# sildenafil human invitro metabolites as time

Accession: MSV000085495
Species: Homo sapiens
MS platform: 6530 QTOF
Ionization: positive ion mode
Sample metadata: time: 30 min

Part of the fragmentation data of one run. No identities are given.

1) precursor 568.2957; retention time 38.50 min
{"mz_values": [439.723, 432.744, 347.124, 341.059, 305.666, 297.074, 215.134, 129.064, 111.043, 109.063, 101.047, 100.910, 100.090, 100.048],
 "intensity_values": [12, 21, 21, 20, 14, 14, 13, 19, 22, 29, 29, 13, 14, 100]}

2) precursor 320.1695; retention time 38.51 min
{"mz_values": [256.832, 224.882, 202.903, 197.859, 189.098, 188.898, 184.891, 172.922, 160.909, 129.066, 128.937, 125.062, 116.973, 100.048],
 "intensity_values": [100, 44, 95, 26, 53, 36, 45, 41, 34, 40, 54, 95, 40, 91]}

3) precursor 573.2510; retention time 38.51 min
{"mz_values": [501.216, 432.169, 416.822, 361.201, 344.155, 325.106, 319.069, 311.870, 275.920, 236.847, 224.949, 222.946, 160.974, 159.086],
 "intensity_values": [67, 37, 61, 62, 44, 75, 29, 27, 41, 51, 32, 53, 59, 100]}

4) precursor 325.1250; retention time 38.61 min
{"mz_values": [262.884, 246.879, 202.906, 194.874, 192.879, 186.922, 184.888, 176.871, 162.915, 152.900, 146.924, 134.957, 132.964, 113.982],
 "intensity_values": [25, 30, 100, 16, 17, 19, 26, 21, 20, 31, 11, 15, 21, 20]}

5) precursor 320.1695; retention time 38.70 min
{"mz_values": [230.839, 220.916, 202.909, 190.993, 184.897, 162.929, 157.880, 147.089, 144.902, 138.903, 125.057, 113.874, 110.977, 101.048],
 "intensity_values": [32, 28, 100, 18, 37, 20, 26, 30, 30, 19, 63, 42, 31, 20]}

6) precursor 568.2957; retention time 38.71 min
{"mz_values": [527.119, 417.151, 408.814, 403.734, 371.715, 369.842, 365.808, 348.921, 319.128, 214.811, 208.922, 190.008, 148.054, 100.042],
 "intensity_values": [9, 24, 27, 34, 9, 7, 22, 7, 30, 7, 7, 8, 11, 100]}

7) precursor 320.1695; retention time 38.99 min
{"mz_values": [271.833, 220.915, 202.902, 192.936, 186.839, 184.896, 159.878, 158.935, 156.166, 134.898, 125.060, 123.054, 122.946, 103.949],
 "intensity_values": [18, 29, 100, 17, 21, 21, 27, 22, 8, 12, 24, 25, 33, 17]}

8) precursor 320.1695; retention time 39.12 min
{"mz_values": [258.813, 214.846, 211.852, 202.903, 188.908, 186.912, 185.213, 158.927, 156.863, 155.011, 152.905, 114.961, 112.051, 111.079],
 "intensity_values": [24, 16, 15, 100, 30, 55, 15, 24, 21, 46, 26, 19, 42, 20]}

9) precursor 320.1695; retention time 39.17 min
{"mz_values": [256.827, 208.003, 202.957, 202.907, 202.817, 201.112, 197.873, 195.883, 184.893, 170.960, 156.861, 144.927, 129.910, 128.879],
 "intensity_values": [15, 9, 6, 100, 12, 10, 8, 14, 53, 14, 12, 47, 12, 13]}

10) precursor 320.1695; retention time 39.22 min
{"mz_values": [256.833, 244.887, 202.911, 198.921, 196.953, 174.874, 173.014, 143.006, 140.914, 125.061, 118.916, 108.041, 101.931, 100.049],
 "intensity_values": [19, 22, 100, 15, 28, 21, 32, 22, 19, 27, 19, 51, 42, 18]}

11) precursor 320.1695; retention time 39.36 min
{"mz_values": [256.828, 232.872, 215.860, 207.881, 202.905, 168.898, 160.908, 144.909, 141.981, 131.979, 121.987, 121.958, 104.935, 100.044],
 "intensity_values": [36, 26, 69, 39, 100, 15, 17, 24, 15, 24, 12, 13, 43, 34]}

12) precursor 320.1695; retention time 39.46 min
{"mz_values": [242.880, 220.916, 212.874, 206.882, 202.910, 180.916, 160.915, 156.903, 153.904, 152.902, 142.903, 140.913, 114.950, 100.048],
 "intensity_values": [29, 46, 39, 29, 95, 39, 28, 49, 47, 92, 40, 48, 100, 90]}

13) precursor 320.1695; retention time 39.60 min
{"mz_values": [220.910, 202.906, 198.922, 184.898, 174.879, 163.080, 159.893, 136.926, 128.895, 122.935, 118.917, 102.941, 100.947, 100.926],
 "intensity_values": [25, 100, 14, 54, 23, 19, 26, 19, 22, 21, 21, 44, 21, 20]}

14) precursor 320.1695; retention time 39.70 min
{"mz_values": [302.731, 298.123, 256.817, 220.928, 202.910, 184.898, 183.037, 162.179, 159.895, 157.990, 152.899, 140.951, 118.082, 106.064],
 "intensity_values": [9, 8, 16, 17, 86, 100, 10, 12, 73, 13, 36, 33, 15, 31]}

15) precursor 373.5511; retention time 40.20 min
{"mz_values": [271.840, 270.813, 258.861, 251.804, 214.868, 183.110, 179.844, 173.950, 169.869, 152.898, 136.059, 123.051, 116.948, 108.042],
 "intensity_values": [8, 7, 7, 35, 9, 9, 8, 11, 13, 10, 100, 22, 9, 42]}

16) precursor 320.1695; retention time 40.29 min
{"mz_values": [276.826, 256.831, 242.888, 220.916, 202.910, 200.909, 198.924, 194.878, 177.887, 168.901, 152.895, 144.102, 102.943, 102.050],
 "intensity_values": [49, 36, 31, 40, 100, 30, 31, 41, 28, 48, 28, 59, 27, 23]}

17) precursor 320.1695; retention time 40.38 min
{"mz_values": [297.772, 245.028, 220.922, 203.854, 202.899, 184.901, 184.059, 177.108, 168.977, 168.950, 159.897, 142.942, 103.941, 100.051],
 "intensity_values": [42, 6, 35, 9, 79, 100, 6, 25, 10, 12, 6, 11, 25, 24]}

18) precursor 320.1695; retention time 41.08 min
{"mz_values": [256.827, 210.893, 209.031, 202.965, 202.901, 172.875, 162.861, 153.052, 143.081, 140.948, 122.944, 121.024, 106.964, 100.046],
 "intensity_values": [85, 51, 15, 62, 29, 36, 30, 44, 100, 42, 36, 16, 44, 22]}

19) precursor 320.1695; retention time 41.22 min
{"mz_values": [220.918, 210.834, 202.909, 186.907, 171.058, 162.975, 152.945, 152.901, 140.913, 134.888, 129.002, 127.859, 122.908, 100.046],
 "intensity_values": [33, 35, 100, 20, 13, 17, 14, 22, 29, 22, 15, 14, 17, 35]}

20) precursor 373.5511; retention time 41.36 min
{"mz_values": [280.877, 258.859, 246.256, 212.844, 210.972, 197.847, 187.137, 186.906, 164.866, 148.058, 146.968, 136.932, 136.059, 128.863],
 "intensity_values": [5, 8, 6, 8, 3, 8, 6, 4, 13, 16, 3, 4, 100, 5]}

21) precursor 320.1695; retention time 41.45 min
{"mz_values": [238.904, 220.909, 215.854, 202.907, 184.903, 176.965, 160.805, 148.827, 140.928, 130.892, 129.880, 126.966, 125.059, 117.007],
 "intensity_values": [34, 39, 100, 36, 61, 38, 16, 37, 17, 34, 23, 14, 19, 20]}

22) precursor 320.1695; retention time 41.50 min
{"mz_values": [220.911, 202.906, 186.913, 184.917, 171.069, 169.873, 164.918, 156.913, 122.942, 120.952, 120.919, 119.151, 116.967, 107.876],
 "intensity_values": [100, 55, 70, 22, 38, 32, 22, 29, 27, 38, 47, 23, 26, 17]}

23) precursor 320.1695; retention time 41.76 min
{"mz_values": [244.884, 242.889, 214.856, 202.908, 192.892, 192.870, 192.838, 191.832, 162.915, 160.957, 159.894, 158.899, 131.874, 126.971],
 "intensity_values": [15, 12, 12, 100, 12, 18, 13, 10, 24, 15, 15, 37, 24, 28]}
